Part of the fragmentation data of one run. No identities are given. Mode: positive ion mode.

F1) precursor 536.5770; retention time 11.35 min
[536.5787;100 | 282.2792;62 | 283.2844;31 | 270.3102;24 | 284.2926;21 | 254.2891;21 | 299.3039;20 | 534.5607;19 | 191.0301;19 | 282.3166;18 | 354.3622;16 | 222.9842;16 | 283.1896;16 | 200.1986;15 | 256.2638;14 | 364.2147;14 | 268.3072;14 | 295.1689;14 | 436.4478;14 | 163.0026;14 | 200.9728;14 | 230.8653;13 | 481.0237;13 | 139.0722;13 | 376.9763;13 | 118.9672;12 | 250.8677;12 | 285.1197;12]

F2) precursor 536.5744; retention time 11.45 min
[536.5753;100 | 282.2798;79 | 299.0655;44 | 281.0539;34 | 167.0534;22 | 147.0648;22 | 359.0219;18 | 415.0337;18 | 300.0618;16 | 299.3054;16 | 310.3091;15 | 382.3126;15 | 284.2922;15 | 534.5493;15 | 476.0003;14 | 264.2843;13 | 360.0378;12 | 124.0834;12 | 270.3148;11 | 493.5493;11 | 254.2829;11 | 267.0902;11 | 268.9875;11 | 282.3169;11 | 327.2224;11 | 494.5442;11 | 280.9622;11 | 345.9917;11]

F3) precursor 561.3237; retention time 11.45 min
[559.5145;100 | 561.3282;90 | 559.3791;65 | 515.3152;20 | 559.5647;17 | 457.3260;15 | 135.0043;15 | 100.9973;14 | 253.0600;14 | 310.3069;14 | 310.8360;13 | 346.3320;13 | 184.8844;13 | 246.9938;13 | 213.0839;13 | 132.9886;12 | 165.9255;12 | 180.8978;12 | 296.9125;12 | 524.4689;12 | 136.0109;12 | 206.8937;12 | 216.9225;11 | 282.2832;11 | 558.4904;11 | 455.0121;11 | 478.5321;11 | 334.1773;11]

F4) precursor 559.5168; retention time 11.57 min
[559.5167;100 | 135.0066;27 | 80.9456;27 | 480.2075;25 | 113.9899;24 | 487.4349;24 | 522.2722;24 | 140.9039;23 | 183.0617;23 | 517.4046;22 | 338.3508;22 | 494.9994;22 | 270.9765;21 | 515.3220;21 | 528.4504;21 | 498.9567;20 | 557.5182;20 | 441.2271;20 | 491.3928;19 | 517.3141;18 | 519.2510;18 | 557.9736;18 | 307.0505;17 | 495.1940;17 | 287.0690;16 | 220.9194;15 | 381.1512;15 | 158.9611;15]

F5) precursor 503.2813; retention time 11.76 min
[503.2784;100 | 457.2759;32 | 399.2402;13 | 458.2784;13 | 216.9252;12 | 153.1234;11 | 501.3456;11 | 501.5246;11 | 399.2871;10 | 457.3849;10 | 146.9971;10 | 167.0667;9 | 139.1092;9 | 501.1743;9 | 82.9447;9 | 242.9334;9 | 153.0496;8 | 355.0532;8 | 319.1316;8 | 184.8869;8 | 196.8788;8 | 241.1027;8 | 313.0671;8 | 458.3674;7 | 411.2806;7 | 279.8267;6 | 200.0685;6 | 367.9711;5]

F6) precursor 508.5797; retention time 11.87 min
[508.5782;100 | 256.2616;24 | 132.9933;21 | 258.2791;17 | 492.5244;17 | 255.2849;17 | 272.8517;16 | 184.8953;15 | 271.3139;14 | 270.9767;14 | 506.5206;14 | 240.2797;14 | 120.9875;13 | 176.9308;13 | 478.5192;13 | 238.2841;13 | 287.1703;13 | 398.2121;13 | 165.0127;12 | 282.3141;12 | 447.7778;12 | 286.3120;12 | 324.3701;12 | 469.3106;12 | 467.9637;12 | 206.0312;11 | 346.7243;11 | 362.9632;11]

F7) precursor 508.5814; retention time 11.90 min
[508.5840;100 | 256.2634;19 | 248.1737;14 | 283.3098;12 | 284.2877;12 | 132.0797;11 | 283.1772;11 | 469.3327;10 | 240.2615;10 | 492.5460;10 | 283.2565;10 | 162.9967;10 | 176.0253;10 | 242.2777;10 | 256.3013;9 | 399.0857;9 | 162.0489;9 | 505.3229;9 | 282.8750;9 | 331.2264;9 | 82.9432;9 | 282.2969;9 | 302.9754;9 | 383.2232;9 | 245.7991;8 | 351.2216;8 | 254.8312;8 | 469.3801;8]

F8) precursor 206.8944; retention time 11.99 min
[150.0662;100 | 149.0604;16 | 132.0482;12 | 161.1013;12 | 119.0906;11 | 109.0384;11 | 145.9653;10 | 107.0636;10 | 148.0912;10 | 124.0869;8 | 135.1130;6 | 151.0718;6 | 149.0385;6 | 81.0083;4]

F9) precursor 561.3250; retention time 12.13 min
[559.3824;100 | 561.3247;77 | 559.5172;66 | 282.2713;25 | 216.9227;21 | 558.4345;18 | 559.6189;15 | 253.7406;15 | 375.3180;15 | 512.5649;14 | 285.1596;13 | 378.9660;13 | 226.9492;13 | 277.0114;13 | 188.0741;12 | 554.4161;12 | 213.9991;12 | 230.9888;11 | 282.3031;11 | 366.9812;11 | 187.0559;11 | 240.9736;11 | 516.3138;11 | 380.2015;10 | 371.2317;10 | 200.9584;10 | 443.7909;10 | 515.3188;10]

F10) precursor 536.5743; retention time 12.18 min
[536.5758;100 | 284.2956;37 | 283.2812;32 | 282.2787;27 | 256.2617;21 | 492.5423;21 | 109.0987;17 | 310.3236;15 | 254.8947;14 | 190.9695;13 | 218.9095;13 | 135.0046;12 | 282.3148;12 | 299.3087;12 | 462.5020;12 | 184.9847;12 | 190.9009;12 | 285.2971;12 | 318.7953;12 | 337.2153;12 | 475.5328;12 | 88.0748;11 | 110.0955;11 | 254.2952;11 | 335.2871;11 | 520.5756;11 | 440.9942;11 | 107.9659;11]

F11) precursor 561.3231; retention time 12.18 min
[561.3243;100 | 559.3795;68 | 559.5145;58 | 515.3193;21 | 554.3416;16 | 516.3165;13 | 405.2647;13 | 146.0207;13 | 541.4949;12 | 120.9877;12 | 327.3416;12 | 501.3761;12 | 319.0332;11 | 456.4727;11 | 533.0630;11 | 90.9712;11 | 299.1436;11 | 387.0620;11 | 107.9659;11 | 282.2769;10 | 306.9955;10 | 176.0780;9 | 256.9075;9 | 503.4524;9 | 232.8962;9 | 283.2965;9 | 471.2856;9 | 557.2800;9]

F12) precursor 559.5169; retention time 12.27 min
[559.5172;100 | 516.3273;44 | 78.0762;40 | 515.3234;28 | 352.8816;23 | 458.2797;23 | 216.9230;23 | 200.9531;22 | 248.0483;22 | 135.0046;21 | 508.2723;21 | 557.0269;21 | 132.9820;20 | 213.0031;20 | 226.9495;20 | 242.2964;20 | 300.1519;19 | 385.1950;18 | 557.4539;18 | 158.9640;18 | 286.9755;17 | 299.0853;17 | 435.7670;17 | 218.9184;17 | 259.0564;16 | 190.9202;16 | 331.0928;16 | 357.2152;16]

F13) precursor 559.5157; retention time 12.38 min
[559.5168;100 | 457.2772;36 | 515.3153;32 | 152.0873;29 | 200.0659;27 | 191.1038;26 | 156.1417;25 | 226.9469;25 | 309.3259;25 | 544.7924;24 | 375.1598;23 | 318.8942;23 | 232.0078;22 | 514.3481;22 | 200.9639;22 | 370.9480;22 | 557.3963;22 | 87.0442;21 | 263.1286;21 | 288.2660;21 | 516.3176;21 | 252.8766;21 | 512.2314;20 | 542.2852;20 | 216.9192;19 | 229.0471;19 | 500.3698;19 | 387.9769;18]

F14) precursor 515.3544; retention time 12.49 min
[515.3524;100 | 256.2640;21 | 283.2589;15 | 73.0247;14 | 469.3066;14 | 477.3204;13 | 513.3307;13 | 290.2849;13 | 470.3253;13 | 451.3102;12 | 337.8215;12 | 364.8000;12 | 369.2202;11 | 122.9393;11 | 426.8051;11 | 287.8279;11 | 339.1527;10 | 343.8179;10 | 257.0191;10 | 453.7713;10 | 410.7897;10 | 303.0793;10 | 469.3448;9 | 274.8026;9 | 184.8820;9 | 255.9812;9 | 301.1065;9 | 329.1026;9]

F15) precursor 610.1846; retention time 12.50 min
[355.0717;100 | 149.0458;77 | 299.0622;70 | 266.9974;66 | 356.0695;61 | 239.0971;47 | 221.0816;37 | 357.0728;34 | 285.0078;30 | 167.0546;29 | 222.0816;27 | 415.0409;27 | 147.0672;26 | 607.3204;25 | 400.9811;24 | 420.9937;24 | 268.9917;22 | 286.0075;22 | 240.0964;20 | 354.8301;20 | 283.0504;20 | 135.0002;18 | 371.0947;16 | 80.9441;15 | 491.0421;15 | 303.0106;15 | 170.0379;14 | 287.0297;14]

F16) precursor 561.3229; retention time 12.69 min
[561.3264;100 | 559.5193;52 | 559.3767;49 | 515.3119;27 | 516.3141;16 | 274.9112;15 | 135.0068;14 | 365.9537;14 | 262.2493;14 | 385.9127;14 | 517.3103;13 | 171.0135;13 | 282.2867;13 | 87.0442;13 | 547.5571;12 | 517.5138;12 | 135.0345;12 | 249.0414;12 | 256.2737;12 | 255.0564;11 | 515.4131;11 | 552.5952;11 | 363.0126;11 | 383.1218;11 | 516.8447;11 | 277.1073;11 | 299.1468;11 | 82.9467;11]

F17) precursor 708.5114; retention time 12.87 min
[607.3897;100 | 663.4528;97 | 551.3284;86 | 608.3946;61 | 552.3332;39 | 664.4550;36 | 495.2647;24 | 609.3981;17 | 496.2694;16 | 174.9481;10 | 705.4419;10 | 703.1787;10 | 439.2025;10 | 608.2532;9 | 706.4454;9 | 553.3272;9 | 200.8597;8 | 682.1949;8 | 242.2187;8 | 577.3773;8 | 562.4390;8 | 318.8411;8 | 175.0348;7 | 508.1728;7 | 550.3279;7 | 158.9587;7 | 200.9555;7 | 596.4518;7]

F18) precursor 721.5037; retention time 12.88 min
[685.4314;100 | 607.3864;24 | 495.2592;23 | 551.3256;21 | 663.4474;14 | 226.9491;12 | 685.5356;9 | 608.3925;8 | 208.8909;7 | 368.7336;6 | 498.2764;6 | 721.5010;6 | 87.0439;6 | 362.0461;6 | 217.1006;5 | 539.9857;5 | 552.3300;5 | 158.9658;5 | 350.9482;5 | 454.3920;5 | 608.4817;5 | 398.9728;5 | 679.9932;5 | 346.9861;5 | 450.8607;5 | 471.4173;5 | 496.2664;5 | 115.0724;4]

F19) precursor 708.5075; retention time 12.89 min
[551.3257;100 | 607.3887;81 | 663.4514;71 | 608.3914;52 | 495.2637;45 | 552.3295;36 | 664.4559;26 | 496.2705;16 | 497.2636;8 | 665.4485;8 | 609.4000;7 | 439.2038;7 | 607.4656;7 | 554.3450;7 | 553.3362;6 | 666.4883;6 | 335.7480;6 | 662.4884;6 | 687.4541;5 | 708.5181;5 | 164.9254;5 | 417.2148;5 | 663.2868;5 | 396.9504;5 | 439.2699;5 | 440.2033;5 | 607.0703;5 | 255.2269;5]

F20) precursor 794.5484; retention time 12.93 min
[607.3857;100 | 663.4526;80 | 608.3945;52 | 551.3289;39 | 132.1038;36 | 664.4552;23 | 130.1590;22 | 609.3962;17 | 130.0642;16 | 610.3994;14 | 539.3380;14 | 205.0914;12 | 552.3315;12 | 495.2660;12 | 134.0761;11 | 136.1088;11 | 400.8278;11 | 130.0939;11 | 370.1573;11 | 293.1782;10 | 642.2404;10 | 453.6748;10 | 131.1628;9 | 324.8654;9 | 329.1754;9 | 260.1618;9 | 528.9644;9 | 594.5522;9]

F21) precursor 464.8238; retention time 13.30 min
[184.0725;100 | 220.0249;19 | 174.0418;17 | 182.9863;17 | 271.9851;17 | 334.1877;16 | 258.0013;16 | 222.0639;15 | 235.1093;15 | 135.1197;14 | 165.1146;14 | 462.1544;14 | 207.0393;14 | 379.1781;14 | 378.0680;13 | 117.9607;13 | 185.0761;13 | 109.9930;13 | 206.0464;13 | 252.1309;13 | 420.2395;13 | 243.9880;13 | 255.0018;13 | 324.1977;13 | 184.8896;12 | 260.0002;12 | 229.1431;12 | 278.1401;12]

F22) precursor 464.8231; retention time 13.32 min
[184.0725;100 | 426.1593;20 | 161.9778;20 | 198.0606;19 | 184.8979;19 | 438.8587;18 | 183.8991;17 | 185.0790;17 | 265.2805;17 | 368.3186;17 | 248.8811;17 | 96.0784;16 | 259.9941;16 | 124.0923;15 | 212.0579;15 | 178.0165;15 | 214.2432;15 | 264.2683;15 | 216.0480;14 | 242.8469;14 | 263.2576;14 | 194.0444;14 | 223.0864;14 | 373.8979;14 | 402.7348;14 | 181.0525;14 | 303.0857;14 | 199.0550;13]

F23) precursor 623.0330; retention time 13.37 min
[623.0278;100 | 558.0189;73 | 455.9792;40 | 540.0020;39 | 393.9768;34 | 540.9974;29 | 458.8321;27 | 277.0012;27 | 250.9364;27 | 289.9534;27 | 331.9608;26 | 406.0688;25 | 333.9521;24 | 353.9572;24 | 125.9951;23 | 456.1620;23 | 287.9507;23 | 238.8736;21 | 354.9377;21 | 349.9594;21 | 415.9610;21 | 266.0095;20 | 605.0510;20 | 185.9536;20 | 218.0717;20 | 375.7954;20 | 251.1348;20 | 310.9923;19]

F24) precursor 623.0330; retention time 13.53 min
[623.0315;100 | 540.0066;73 | 558.0173;54 | 475.9932;45 | 477.9875;39 | 331.9558;32 | 455.9800;24 | 555.2394;21 | 491.2385;21 | 86.0972;17 | 541.0083;17 | 304.9156;16 | 393.9669;16 | 287.2004;16 | 478.9934;15 | 603.1843;15 | 308.9344;15 | 344.9090;15 | 350.9491;15 | 446.7727;14 | 337.0285;14 | 395.9731;14 | 226.8681;13 | 338.3508;13 | 413.9722;13 | 488.3130;13 | 288.9316;13 | 309.9659;13]

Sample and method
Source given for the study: Homo sapiens
Acquired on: maXis
Preparation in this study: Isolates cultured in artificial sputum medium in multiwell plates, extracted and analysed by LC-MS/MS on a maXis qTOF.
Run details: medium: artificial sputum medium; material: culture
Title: CF Strains ASM Media
Keywords: Cystic Fibrosis, isolates, pathogen
